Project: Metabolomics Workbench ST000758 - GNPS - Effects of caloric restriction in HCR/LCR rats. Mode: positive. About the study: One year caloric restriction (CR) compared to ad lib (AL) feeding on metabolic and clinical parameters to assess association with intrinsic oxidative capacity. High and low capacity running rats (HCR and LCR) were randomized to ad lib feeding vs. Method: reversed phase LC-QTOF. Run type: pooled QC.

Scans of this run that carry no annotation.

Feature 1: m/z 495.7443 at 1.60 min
86.0989 → 5
104.1085 → 20
125.0009 → 7
166.0634 → 2
184.0743 → 100
258.1101 → 3
313.2751 → 6
419.2559 → 3
478.3287 → 39

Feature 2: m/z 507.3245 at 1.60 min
71.0798 → 2
86.1039 → 1
104.1080 → 9
184.0741 → 7
195.0581 → 1
221.0049 → 2
240.1023 → 2
274.9733 → 1
300.9745 → 3
313.2739 → 5
330.0307 → 3
330.9767 → 1
342.1847 → 1
351.1984 → 2
386.0672 → 1
387.1869 → 1
403.2112 → 2
403.2302 → 1
419.2533 → 1
459.2508 → 12
462.2858 → 6
477.7985 → 2
478.3242 → 17
478.3640 → 1
480.2858 → 5
496.3378 → 40
498.3172 → 2
498.3509 → 1
505.7012 → 5
507.3275 → 100

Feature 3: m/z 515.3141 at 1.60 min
86.1000 → 1
104.1088 → 11
162.9479 → 1
163.0163 → 1
184.0748 → 1
240.1026 → 2
278.9405 → 1
290.9284 → 1
295.1978 → 1
313.2745 → 4
316.9484 → 2
346.0165 → 1
359.1849 → 1
419.1870 → 3
419.2635 → 1
431.1894 → 4
449.1929 → 1
449.2053 → 1
462.4150 → 1
475.2132 → 2
476.7720 → 2
478.2611 → 3
478.3304 → 14
485.7765 → 7
496.3449 → 1
511.1687 → 1
513.6797 → 1
515.3134 → 100

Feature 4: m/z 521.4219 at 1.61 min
86.0982 → 7
104.1085 → 27
105.1135 → 8
125.0012 → 8
177.1614 → 5
184.0748 → 100
185.0761 → 28
261.2597 → 4
299.2095 → 5
461.2837 → 6
462.2514 → 28
465.1705 → 5
467.3940 → 13
485.4007 → 7
488.2681 → 10
503.3315 → 58
503.4099 → 49
504.2449 → 13
519.6675 → 17
521.4232 → 89

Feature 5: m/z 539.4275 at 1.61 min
111.0462 → 4
119.0825 → 3
131.0867 → 3
181.1568 → 3
277.2200 → 4
293.2508 → 4
391.3545 → 21
392.3613 → 3
405.3764 → 7
467.3930 → 13
468.3868 → 11
485.4004 → 5
486.4123 → 12
503.4119 → 39
504.3949 → 4
504.4181 → 14
504.4534 → 3
521.4227 → 100
521.4666 → 4
522.4255 → 11
539.4286 → 37

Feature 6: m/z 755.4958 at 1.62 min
104.1090 → 12
184.0714 → 9
184.0852 → 3
313.2732 → 2
389.0847 → 2
459.2376 → 10
459.2566 → 8
460.2499 → 4
478.3256 → 8
479.3246 → 3
491.2570 → 3
496.3392 → 64
497.3415 → 24
503.4412 → 2
507.8239 → 3
511.3636 → 2
518.3221 → 64
519.3214 → 27
589.1759 → 2
693.2678 → 2
753.0344 → 3
755.4925 → 100

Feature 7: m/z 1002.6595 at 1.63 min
104.1090 → 1
459.2438 → 1
478.3240 → 1
496.3381 → 4
510.3535 → 1
518.3211 → 2
534.2930 → 1
754.9880 → 1
910.5421 → 1
954.5635 → 1
991.6682 → 10
992.6732 → 1
1002.6562 → 100

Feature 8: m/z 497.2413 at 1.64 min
86.0985 → 6
104.1088 → 29
105.1119 → 10
125.0007 → 9
166.0632 → 3
184.0743 → 100
185.0771 → 42
258.1107 → 4
313.2746 → 3
314.2775 → 9
420.2592 → 4
479.3329 → 68

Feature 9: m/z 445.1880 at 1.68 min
147.1212 → 2
210.1893 → 4
223.0508 → 27
257.0396 → 6
279.1168 → 10
333.0664 → 10
335.1746 → 7
389.1159 → 9
389.1369 → 17
445.1917 → 100

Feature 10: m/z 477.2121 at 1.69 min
117.0112 → 7
147.0220 → 5
159.0186 → 2
165.0309 → 13
183.0423 → 30
229.0031 → 61
379.1063 → 19
417.1615 → 4
435.1700 → 100
477.2160 → 51

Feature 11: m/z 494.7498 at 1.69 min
86.0965 → 3
87.9788 → 4
88.1144 → 25
104.1076 → 29
117.0130 → 5
165.0291 → 6
165.0412 → 6
183.0405 → 40
184.0765 → 42
192.9583 → 7
229.0001 → 66
271.0605 → 10
313.2598 → 19
417.1476 → 10
431.1810 → 26
431.3730 → 7
435.1635 → 100
435.1913 → 13
436.1658 → 3
449.1965 → 49
458.3670 → 20
459.3482 → 11
464.2722 → 11
476.3236 → 3
477.2099 → 50
477.2189 → 22
477.3792 → 17
478.3268 → 45

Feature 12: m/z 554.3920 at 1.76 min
104.1076 → 3
184.0735 → 12
478.3308 → 7
496.3405 → 100
537.4152 → 2
554.3923 → 12

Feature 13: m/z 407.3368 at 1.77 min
69.0738 → 7
89.0627 → 22
95.0845 → 2
133.0840 → 17
133.0978 → 16
149.0240 → 39
207.0258 → 21
208.0259 → 6
223.0676 → 9
225.0425 → 6
226.0402 → 5
239.1485 → 100
282.0539 → 12
287.1206 → 11
297.0874 → 11
298.0785 → 18
345.1971 → 12
347.1950 → 16
349.3667 → 4
351.9303 → 4
372.2909 → 7
389.3364 → 4
389.3600 → 8
407.3325 → 68

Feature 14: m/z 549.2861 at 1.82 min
59.0625 → 11
86.0950 → 1
119.0881 → 1
162.9588 → 1
184.0727 → 17
185.0775 → 4
324.2817 → 2
384.2054 → 4
435.1582 → 3
469.3041 → 1
489.2339 → 3
490.2372 → 8
493.2160 → 1
505.3384 → 1
531.3611 → 2
531.4261 → 2
547.5214 → 1
549.2880 → 100

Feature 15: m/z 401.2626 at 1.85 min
59.0629 → 1
69.0723 → 1
119.0833 → 1
163.1478 → 1
240.2279 → 1
281.1771 → 10
289.0656 → 10
299.1701 → 3
299.1908 → 1
341.1000 → 1
341.1834 → 3
341.1953 → 2
341.2121 → 3
343.1964 → 3
348.3297 → 1
383.3317 → 4
401.2675 → 100

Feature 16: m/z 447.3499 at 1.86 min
317.2549 → 9
327.1896 → 45
327.2181 → 14
327.2331 → 18
365.3206 → 10
387.2142 → 30
411.3344 → 7
429.3390 → 4
447.3454 → 100

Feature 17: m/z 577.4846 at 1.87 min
59.0615 → 2
67.0519 → 1
83.0890 → 1
105.0660 → 1
119.0871 → 1
123.1194 → 2
147.1181 → 4
151.1498 → 1
165.1301 → 4
181.1647 → 1
183.1402 → 1
184.0714 → 1
211.1319 → 1
245.2231 → 1
263.2294 → 1
277.2290 → 1
282.2748 → 1
300.2941 → 1
319.1999 → 1
349.3525 → 1
375.3214 → 1
421.3663 → 1
427.3562 → 2
429.3755 → 1
463.3901 → 1
517.3707 → 4
522.3541 → 3
541.4731 → 5
559.4705 → 11
577.4795 → 100

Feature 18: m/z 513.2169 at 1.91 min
184.0724 → 3
186.0769 → 3
250.9865 → 2
393.1821 → 3
457.1504 → 100
460.3927 → 2
478.3961 → 5
496.4087 → 6
513.2145 → 37

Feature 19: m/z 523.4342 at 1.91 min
86.0972 → 4
104.1076 → 22
105.1107 → 8
125.0004 → 7
184.0733 → 100
185.0759 → 28
258.1094 → 2
340.2923 → 5
446.2720 → 2
505.3474 → 50
521.6788 → 4

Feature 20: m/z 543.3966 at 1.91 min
280.9883 → 2
318.2709 → 1
423.1811 → 2
439.1734 → 1
461.2091 → 1
472.4369 → 1
483.2047 → 4
487.1597 → 33
490.4335 → 5
525.4786 → 1
541.6780 → 1
543.4012 → 100

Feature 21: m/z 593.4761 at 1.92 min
102.1259 → 13
131.0857 → 3
133.1000 → 3
139.1138 → 3
161.1312 → 5
209.1573 → 3
265.2159 → 3
277.2158 → 7
278.2224 → 3
279.2209 → 4
279.2360 → 9
280.2322 → 4
293.2356 → 5
317.2570 → 3
327.2952 → 3
389.3442 → 7
391.3648 → 6
403.3382 → 5
417.3469 → 12
427.3548 → 8
435.3487 → 4
453.2530 → 6
461.3622 → 12
475.3807 → 8
521.4342 → 4
533.2999 → 4
533.3282 → 5
533.3437 → 22
539.4401 → 3
540.4633 → 7
557.4619 → 41
558.4580 → 35
558.4778 → 9
575.4661 → 76
576.4650 → 21
593.4698 → 100

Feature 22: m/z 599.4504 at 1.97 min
59.0635 → 4
163.1098 → 3
184.0719 → 5
219.1719 → 4
319.1949 → 100
337.2063 → 20
364.1864 → 5
435.1756 → 4
470.2324 → 4
479.1750 → 3
495.1900 → 4
510.3536 → 3
511.3636 → 6
512.3642 → 16
526.2995 → 9
529.3320 → 7
539.3425 → 3
545.5020 → 3
581.3625 → 4
581.5089 → 3

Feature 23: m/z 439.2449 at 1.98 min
135.0790 → 3
263.1278 → 4
267.2838 → 2
285.2949 → 2
318.1700 → 3
319.1935 → 100
337.2036 → 24
379.2177 → 17
397.2336 → 2
421.2900 → 2
422.3589 → 2
439.2474 → 11

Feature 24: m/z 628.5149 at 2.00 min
89.0582 → 2
277.2165 → 12
295.2239 → 91
295.2570 → 6
355.0735 → 4
371.2167 → 2
510.3535 → 25
510.3846 → 8
511.3646 → 11
557.4554 → 3
568.2708 → 28
575.4596 → 19
593.4661 → 23
593.4922 → 8
611.3058 → 14
611.4695 → 39
611.4914 → 17
628.5078 → 100

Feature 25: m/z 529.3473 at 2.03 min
86.0944 → 8
89.0608 → 8
104.1075 → 46
133.0845 → 8
135.0985 → 7
162.9464 → 14
178.1216 → 10
179.1155 → 13
180.9564 → 8
184.0726 → 11
192.9600 → 7
203.0423 → 8
223.1472 → 5
286.9388 → 7
316.9484 → 17
327.1975 → 7
327.2916 → 21
328.2134 → 12
329.2090 → 34
330.2073 → 28
334.9586 → 8
346.0121 → 7
433.2063 → 21
433.2803 → 17
445.2013 → 21
463.2147 → 19
469.2687 → 6
470.2800 → 6
473.1294 → 31
489.2242 → 6
492.2773 → 10
492.3431 → 100
499.7925 → 47
510.3539 → 8
512.4079 → 40
524.8674 → 7

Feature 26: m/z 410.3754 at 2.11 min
57.0706 → 2
59.0626 → 40
71.0884 → 5
113.1334 → 3
115.0813 → 3
149.0231 → 100
167.0370 → 11
261.1495 → 14
279.1505 → 9
294.2127 → 3
375.2585 → 9
375.3187 → 4
393.2280 → 51
393.2599 → 7
393.2982 → 8
393.3252 → 3
410.3724 → 98

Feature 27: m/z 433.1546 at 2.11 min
57.0729 → 2
83.0488 → 1
89.0620 → 1
131.0842 → 1
141.0713 → 1
147.0195 → 2
147.1171 → 5
159.0796 → 2
163.0173 → 1
165.0307 → 1
193.0396 → 1
197.1397 → 1
205.0397 → 1
213.1297 → 1
213.1635 → 1
215.1421 → 4
223.0508 → 10
225.0744 → 1
241.0645 → 1
243.1741 → 2
244.9973 → 5
271.2044 → 6
279.1137 → 9
297.1280 → 1
318.1949 → 1
321.0273 → 15
335.1760 → 14
377.0908 → 29
416.2180 → 1
433.1535 → 100

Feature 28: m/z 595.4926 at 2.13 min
169.1284 → 4
184.0724 → 38
185.0730 → 6
277.2144 → 3
279.2328 → 14
305.2476 → 3
321.2678 → 3
327.1993 → 3
375.3593 → 12
391.3587 → 12
405.3773 → 18
414.9575 → 6
417.3466 → 7
428.3868 → 3
429.3730 → 8
431.3218 → 3
435.3520 → 21
450.3632 → 3
463.3817 → 5
464.3737 → 4
475.3186 → 7
498.0905 → 6
508.3643 → 10
508.3748 → 25
524.4404 → 4
535.3553 → 7
541.4588 → 9
542.4664 → 13
542.4839 → 5
554.1356 → 7
559.4684 → 60
560.4703 → 43
560.5001 → 16
577.4816 → 100
578.4811 → 17
595.4868 → 56

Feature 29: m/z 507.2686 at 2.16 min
147.0202 → 7
148.0246 → 2
280.1186 → 2
321.0286 → 23
322.0312 → 22
336.1810 → 6
377.0916 → 40
378.0950 → 69
433.1538 → 16
434.1580 → 68
490.2204 → 100

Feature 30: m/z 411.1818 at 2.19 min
55.0602 → 4
57.0712 → 2
59.0617 → 7
113.1351 → 3
133.0643 → 47
149.0220 → 23
150.0251 → 14
168.0350 → 5
221.1397 → 4
243.0944 → 4
280.1664 → 7
296.1860 → 22
304.6904 → 2
310.1643 → 7
310.1804 → 5
327.0812 → 10
328.1771 → 10
351.1949 → 12
394.2339 → 32
411.1841 → 100

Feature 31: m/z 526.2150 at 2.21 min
133.0849 → 3
184.0725 → 47
185.0762 → 21
186.0766 → 14
223.0512 → 6
279.1165 → 3
327.1987 → 6
335.1774 → 3
397.0591 → 4
453.1251 → 15
508.3713 → 5
509.1837 → 100
509.4016 → 4
526.2089 → 7

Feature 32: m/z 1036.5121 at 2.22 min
119.0846 → 4
307.1161 → 3
397.2000 → 8
411.1802 → 3
531.2725 → 100
548.2975 → 47
1036.5021 → 31

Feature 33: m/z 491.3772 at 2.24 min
117.0145 → 5
176.0164 → 12
183.0447 → 12
239.1615 → 60
241.0640 → 7
243.0688 → 7
254.9803 → 10
275.1898 → 11
322.0299 → 16
323.0387 → 67
371.1335 → 8
377.0867 → 13
378.0974 → 63
378.1162 → 19
379.0939 → 100
379.1223 → 13
434.1531 → 59
435.1429 → 9
435.1590 → 71
435.1797 → 27
473.3347 → 19

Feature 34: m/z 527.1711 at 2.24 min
86.1037 → 2
133.0850 → 2
184.0733 → 27
185.0768 → 16
186.0771 → 16
187.0811 → 3
223.0588 → 3
224.0545 → 2
279.1081 → 1
295.1905 → 1
321.0294 → 2
327.1989 → 3
327.2187 → 2
328.2044 → 2
336.1770 → 5
446.4035 → 1
454.1263 → 8
457.1355 → 3
457.1516 → 9
457.1694 → 1
467.2850 → 5
468.2939 → 2
471.1063 → 7
507.3643 → 5
509.1812 → 8
510.1888 → 56
510.4224 → 2
511.2383 → 3
515.3047 → 1
527.1715 → 100

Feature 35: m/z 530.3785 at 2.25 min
86.0971 → 1
104.1075 → 1
131.0076 → 1
274.2742 → 4
341.3062 → 14
347.3136 → 5
471.3044 → 33
489.3210 → 1
530.3785 → 100

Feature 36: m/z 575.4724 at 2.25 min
171.0967 → 2
184.0732 → 2
279.2321 → 2
295.2196 → 1
295.2450 → 2
301.9346 → 2
305.2483 → 1
323.2780 → 16
337.1982 → 2
389.3387 → 3
395.2475 → 6
411.1676 → 8
422.2063 → 5
427.3516 → 2
429.1880 → 6
453.1865 → 10
455.1771 → 6
455.2764 → 2
455.3160 → 1
461.3531 → 1
471.1846 → 2
471.2229 → 2
473.2149 → 1
511.4465 → 2
515.1964 → 9
515.3336 → 6
515.3454 → 6
515.3837 → 6
519.1935 → 2
533.1987 → 8
533.3553 → 2
539.4375 → 5
557.4471 → 6
557.4612 → 9
558.3016 → 7
575.4756 → 100

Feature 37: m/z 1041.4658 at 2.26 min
510.3472 → 5
510.3677 → 10
511.3519 → 5
511.3747 → 5
546.3413 → 6
546.3544 → 2
547.3558 → 4
553.2563 → 100
1041.4686 → 42

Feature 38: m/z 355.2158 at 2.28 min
295.1938 → 100
313.2042 → 39
331.2111 → 3
355.2164 → 10

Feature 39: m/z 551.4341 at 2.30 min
119.0857 → 22
120.0892 → 11
129.0526 → 2
133.0660 → 6
134.0666 → 2
135.0780 → 3
184.0746 → 5
236.1510 → 4
237.1588 → 6
237.1712 → 2
238.1675 → 6
264.1247 → 3
295.1952 → 100
297.1320 → 3
298.1352 → 3
309.1301 → 7
310.1476 → 3
313.2051 → 41
331.2170 → 4
400.2094 → 3
413.1752 → 2
413.2038 → 3
516.4123 → 3
533.4354 → 3
534.2886 → 78
551.4324 → 75

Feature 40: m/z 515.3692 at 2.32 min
59.0624 → 3
95.0847 → 2
154.9307 → 1
181.1611 → 4
199.1692 → 2
200.1740 → 2
208.1769 → 1
247.1713 → 13
265.1750 → 22
273.1807 → 6
283.2514 → 1
291.1909 → 5
295.1897 → 1
323.2253 → 6
341.2408 → 5
395.2544 → 10
411.1720 → 16
429.1836 → 13
434.3997 → 14
434.4186 → 5
444.3879 → 13
453.1765 → 1
453.1982 → 2
455.1736 → 11
455.2210 → 3
455.2746 → 5
462.4094 → 5
473.1604 → 2
473.2218 → 2
480.4149 → 14
498.3766 → 4
498.4185 → 8
515.3690 → 100
